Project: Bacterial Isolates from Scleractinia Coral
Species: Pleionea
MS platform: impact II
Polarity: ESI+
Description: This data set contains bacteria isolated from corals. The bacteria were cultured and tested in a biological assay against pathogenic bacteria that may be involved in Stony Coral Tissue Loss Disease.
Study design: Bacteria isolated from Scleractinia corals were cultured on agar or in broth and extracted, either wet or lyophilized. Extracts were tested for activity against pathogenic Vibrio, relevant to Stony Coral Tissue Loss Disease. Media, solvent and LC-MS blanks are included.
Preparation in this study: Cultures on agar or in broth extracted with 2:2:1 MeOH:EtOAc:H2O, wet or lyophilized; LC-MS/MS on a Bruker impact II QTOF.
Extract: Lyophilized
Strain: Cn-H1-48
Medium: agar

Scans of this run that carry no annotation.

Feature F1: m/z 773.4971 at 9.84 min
**Large, over 50%** 398.2414
**Medium, 15 to 50%** 773.4984 201.1236
**Small, up to 15%** 84.0796

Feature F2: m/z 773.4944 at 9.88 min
**Large, over 50%** 398.2419
**Medium, 15 to 50%** 773.4993 201.1236
**Small, up to 15%** 473.3691 84.0802

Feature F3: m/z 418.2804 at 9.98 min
**Large, over 50%** 136.0614
**Medium, 15 to 50%** 418.2810
**Small, up to 15%** 109.1007 88.0209

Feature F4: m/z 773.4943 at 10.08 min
**Large, over 50%** 398.2411
**Small, up to 15%** 773.4980 473.3689 301.1395 201.1229 84.0804

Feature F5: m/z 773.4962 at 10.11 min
**Large, over 50%** 398.2412
**Small, up to 15%** 773.4976 473.3697 301.1397 283.1287 201.1228

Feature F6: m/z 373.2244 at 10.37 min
**Large, over 50%** 292.2023 209.1284
**Medium, 15 to 50%** 218.1285 126.0554

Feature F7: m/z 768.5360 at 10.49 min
**Large, over 50%** 398.2412 376.2590
**Medium, 15 to 50%** 393.2857
**Small, up to 15%** 582.8572

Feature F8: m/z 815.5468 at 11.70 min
**Large, over 50%** 815.5482 301.1394 201.1232
**Medium, 15 to 50%** 315.3005 283.1292
**Small, up to 15%** 515.4166 501.2551 397.3073 165.1013 102.0911 84.0809

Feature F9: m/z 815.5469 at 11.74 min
**Large, over 50%** 815.5485 301.1397 201.1232
**Medium, 15 to 50%** 501.2558 315.3007 283.1287
**Small, up to 15%** 515.4165 397.3062 202.1265 184.0972 165.1017 102.0910 84.0806

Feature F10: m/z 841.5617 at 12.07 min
**Large, over 50%** 841.5625 301.1392 201.1231
**Medium, 15 to 50%** 501.2557 341.3159 283.1291
**Small, up to 15%** 541.4324 423.3214 401.2399 184.0969 165.1021 102.0909 84.0805

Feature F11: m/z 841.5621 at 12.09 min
**Large, over 50%** 841.5622 301.1390 201.1229
**Medium, 15 to 50%** 501.2547 341.3157 283.1288
**Small, up to 15%** 541.4316 423.3221 401.2401 202.1261 184.0966 165.1018 102.0911 84.0803

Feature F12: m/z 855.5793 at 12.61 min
**Large, over 50%** 855.5782 301.1390 201.1230
**Medium, 15 to 50%** 355.3316 283.1283
**Small, up to 15%** 555.4469 501.2549 437.3368 401.2399 202.1259 165.1018 102.0910 84.0804

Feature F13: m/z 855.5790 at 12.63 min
**Large, over 50%** 855.5775 301.1390 201.1228
**Medium, 15 to 50%** 501.2552 355.3311 283.1284
**Small, up to 15%** 555.4458 437.3380 401.2386 202.1254 184.0968 165.1018 102.0909 100.0387 84.0805

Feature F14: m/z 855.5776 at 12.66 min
**Large, over 50%** 855.5784 301.1389 201.1229
**Medium, 15 to 50%** 501.2543 355.3313 283.1286
**Small, up to 15%** 555.4469 437.3371 401.2385 219.1339 202.1259 184.0963 165.1020 154.0862 102.0911 100.0392 84.0804

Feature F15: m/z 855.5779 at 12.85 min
**Large, over 50%** 855.5772 301.1394 201.1229
**Medium, 15 to 50%** 355.3319 283.1287
**Small, up to 15%** 555.4476 501.2543 437.3361 401.2395 165.1021 138.0919 102.0909 84.0806

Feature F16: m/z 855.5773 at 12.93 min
**Large, over 50%** 855.5783 301.1395 201.1234
**Medium, 15 to 50%** 355.3311 283.1288
**Small, up to 15%** 555.4478 501.2548 401.2400 165.1030 102.0914 84.0807

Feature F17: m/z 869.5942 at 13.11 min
**Large, over 50%** 869.5945 301.1392 201.1231
**Medium, 15 to 50%** 569.4632 501.2547 369.3473 283.1284
**Small, up to 15%** 451.3525 401.2390 302.1422 219.1341 202.1262 184.0968 165.1020 154.0863 102.0912 100.0391 84.0807

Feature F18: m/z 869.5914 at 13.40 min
**Large, over 50%** 869.5948 301.1395 201.1231
**Medium, 15 to 50%** 369.3473 283.1287
**Small, up to 15%** 569.4621 501.2544 401.2394 202.1259 165.1024 102.0909 84.0808

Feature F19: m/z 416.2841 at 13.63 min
**Large, over 50%** 148.0427
**Medium, 15 to 50%** 102.0373
**Small, up to 15%** 88.0392

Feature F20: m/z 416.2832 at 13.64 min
**Large, over 50%** 148.0427
**Medium, 15 to 50%** 102.0372 88.0393
**Small, up to 15%** 120.0478

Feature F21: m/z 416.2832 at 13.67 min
**Large, over 50%** 148.0424 102.0370
**Medium, 15 to 50%** 88.0391
**Small, up to 15%** 120.0472

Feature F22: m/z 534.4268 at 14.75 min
**Large, over 50%** 166.0858
**Medium, 15 to 50%** 451.3526 201.1231
**Small, up to 15%** 84.0810

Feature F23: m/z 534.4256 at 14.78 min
**Large, over 50%** 166.0862
**Medium, 15 to 50%** 451.3528 201.1234
**Small, up to 15%** 84.0808

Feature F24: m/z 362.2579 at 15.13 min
**Large, over 50%** 362.2580 251.2376
**Medium, 15 to 50%** 325.2733 131.0006 95.0854
**Small, up to 15%** 109.1008

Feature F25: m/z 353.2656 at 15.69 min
**Large, over 50%** 353.2664
**Medium, 15 to 50%** 84.0807
**Small, up to 15%** 81.0701

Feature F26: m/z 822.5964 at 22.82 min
**Large, over 50%** 822.5965 146.9815
**Medium, 15 to 50%** 86.0966
**Small, up to 15%** 639.5319 617.5486
